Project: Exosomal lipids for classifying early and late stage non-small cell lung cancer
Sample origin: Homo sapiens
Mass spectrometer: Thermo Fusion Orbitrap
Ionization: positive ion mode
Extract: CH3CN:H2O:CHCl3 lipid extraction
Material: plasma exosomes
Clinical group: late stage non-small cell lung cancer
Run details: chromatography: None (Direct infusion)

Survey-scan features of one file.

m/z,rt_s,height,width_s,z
652.411,264,8.5e5,172,1
750.559,264,7.4e5,231,1
775.595,264,6.6e5,231,-
440.410,264,6.5e5,231,1
778.590,264,5.9e5,231,1
983.875,264,5.5e5,231,-
902.817,264,4.9e5,70,-
528.411,264,4.9e5,231,-
360.238,264,4.3e5,231,-
474.291,264,4.3e5,177,-
565.567,264,4.2e5,231,-
256.300,264,3.6e5,226,-
369.384,264,2.8e5,91,-
762.592,264,2.7e5,231,-
736.543,264,2.7e5,231,-
352.321,264,2.7e5,231,-
555.364,264,2.6e5,231,-
780.459,264,2.5e5,81,-
514.322,264,2.5e5,226,-
538.431,264,2.3e5,215,-
367.196,264,2.2e5,194,-
578.338,264,2.2e5,70,-
312.202,264,2.1e5,156,-
490.286,264,2.1e5,183,-
301.211,264,2.0e5,226,-
610.489,264,2.0e5,226,-
459.416,264,2.0e5,43,-
473.286,264,2.0e5,226,-
532.296,264,1.9e5,188,-
446.260,264,1.9e5,194,-
330.212,264,1.9e5,226,-
794.723,264,1.7e5,215,-
544.333,264,1.4e5,48,-
259.190,264,1.4e5,215,-
759.573,269,2.5e6,231,-
371.228,269,1.7e6,183,1
202.180,269,1.3e6,231,-
685.624,269,1.1e6,231,1
283.175,269,1.0e6,231,-
428.249,269,8.5e5,188,1
550.629,269,7.9e5,231,1
696.438,269,4.5e5,167,-
898.786,269,3.6e5,231,1
536.165,269,3.5e5,226,-
161.096,269,3.1e5,70,-
585.375,269,2.6e5,231,-
606.370,269,2.5e5,70,-
690.427,269,2.2e5,188,-
700.484,269,2.2e5,91,-
388.342,269,2.1e5,65,-
282.191,269,2.0e5,231,-
558.312,269,2.0e5,183,-
1204.399,269,1.9e5,102,-
446.254,269,1.8e5,38,-
228.232,269,1.8e5,97,-
699.603,269,1.8e5,221,-
520.421,269,1.7e5,32,-
809.588,269,1.6e5,215,-
491.410,269,1.6e5,32,-
242.284,269,1.6e5,113,-
455.249,269,1.6e5,43,-
505.322,269,1.6e5,221,-
612.432,269,1.4e5,70,-
219.174,275,2.3e7,48,1
680.480,275,1.1e7,231,1
270.279,275,1.0e7,231,1
288.290,275,1.0e7,231,1
432.280,275,9.8e6,177,1
195.102,275,8.9e6,135,1
272.295,275,8.4e6,204,1
476.307,275,8.2e6,177,1
388.254,275,8.2e6,183,1
338.342,275,8.1e6,231,1
316.212,275,7.5e6,231,1
286.274,275,6.5e6,231,-
701.619,275,5.8e6,231,1
344.228,275,4.6e6,204,-
663.454,275,3.7e6,231,1
235.169,275,3.6e6,70,1
300.202,275,3.6e6,231,1
529.462,275,3.5e6,43,1
245.267,275,3.5e6,188,-
298.310,275,3.0e6,231,1
786.601,275,2.6e6,32,-
315.253,275,2.6e6,231,-
415.211,275,2.5e6,231,1
675.678,275,2.4e6,231,1
200.237,275,2.4e6,91,1
228.269,275,2.3e6,161,1
271.274,275,2.1e6,172,1
560.328,275,2.1e6,177,1
314.305,275,2.0e6,231,1
604.354,275,1.9e6,172,1
327.201,275,1.8e6,204,-
608.385,275,1.7e6,177,1
256.175,275,1.7e6,231,-
666.618,275,1.5e6,231,1
648.380,275,1.5e6,172,1
304.285,275,1.4e6,86,1
268.263,275,1.4e6,231,1
244.191,275,1.4e6,237,-
332.279,275,1.3e6,231,1
228.196,275,1.3e6,231,-
874.786,275,1.3e6,231,1
578.514,275,1.3e6,43,1
876.801,275,1.2e6,231,1
681.650,275,1.1e6,231,-
485.359,275,1.1e6,231,1
299.306,275,9.3e5,172,1
692.406,275,9.0e5,172,1
300.326,275,8.9e5,226,-
179.107,275,8.5e5,38,-
540.426,275,8.1e5,231,1
369.352,275,7.9e5,231,-
332.316,275,7.3e5,81,-
441.788,275,7.3e5,231,-
473.399,275,7.2e5,48,1
694.496,275,7.2e5,118,1
848.770,275,6.7e5,231,-
564.499,275,6.7e5,54,1
415.254,275,6.5e5,177,-
829.799,275,6.5e5,231,1
460.254,275,6.5e5,231,-
906.710,275,6.4e5,102,1
531.408,275,6.3e5,231,1
668.634,275,6.3e5,231,-
583.470,275,6.1e5,54,1
416.228,275,6.1e5,231,-
569.454,275,6.0e5,59,1
568.457,275,5.9e5,231,-
340.357,275,5.6e5,231,-
503.325,275,5.3e5,38,-
417.369,275,5.3e5,108,-
330.300,275,5.0e5,231,-
780.551,275,4.5e5,231,-
468.441,275,4.3e5,231,-
277.180,275,4.1e5,134,-
384.223,275,4.1e5,199,-
606.546,275,4.0e5,43,-
221.117,275,3.9e5,91,-
665.656,275,3.9e5,231,-
518.317,275,3.8e5,75,-
410.472,275,3.8e5,215,-
846.755,275,3.8e5,231,1
585.557,275,3.8e5,97,-
430.265,275,3.5e5,75,-
879.741,275,3.5e5,231,-
572.437,275,3.5e5,231,-
328.357,275,3.5e5,204,-
258.170,275,3.4e5,231,-
203.143,275,3.4e5,43,-
851.789,275,3.4e5,231,-
788.608,275,3.3e5,226,-
873.774,275,3.3e5,231,-
386.238,275,3.3e5,221,-
346.222,275,3.3e5,231,-
275.162,275,3.2e5,54,-
452.385,275,3.2e5,231,-
260.258,275,3.2e5,221,-
294.206,275,3.1e5,145,-
629.583,275,3.1e5,91,-
336.326,275,2.9e5,231,-
602.375,275,2.9e5,91,-
822.754,275,2.9e5,231,-
801.552,275,2.8e5,231,-
240.152,275,2.8e5,108,-
690.618,275,2.8e5,231,-
312.290,275,2.7e5,221,-
932.725,275,2.7e5,231,-
582.458,275,2.6e5,231,-
237.185,275,2.5e5,54,-
626.484,275,2.4e5,231,-
863.687,275,2.3e5,188,-
214.123,275,2.3e5,43,-
203.107,275,2.3e5,108,-
282.279,275,2.3e5,231,-
329.243,275,2.2e5,221,-
882.569,275,2.2e5,231,-
533.456,275,2.2e5,59,-
193.159,275,2.2e5,59,-
551.381,275,2.1e5,226,-
462.291,275,2.1e5,194,-
346.295,275,2.1e5,108,-
723.601,275,2.0e5,226,-
342.212,275,1.9e5,226,-
376.233,275,1.9e5,226,-
354.337,275,1.8e5,231,-
1055.900,275,1.8e5,48,-
494.405,275,1.7e5,32,-
360.202,275,1.7e5,221,-
261.131,275,1.7e5,43,-
362.759,275,1.6e5,129,-
454.498,275,1.6e5,97,-
202.078,280,7.6e6,237,1
193.122,280,5.6e6,32,1
279.232,280,4.9e6,43,1
221.154,280,3.4e6,32,1
272.258,280,2.1e6,54,1
251.201,280,1.0e6,48,-
300.290,280,1.0e6,65,-
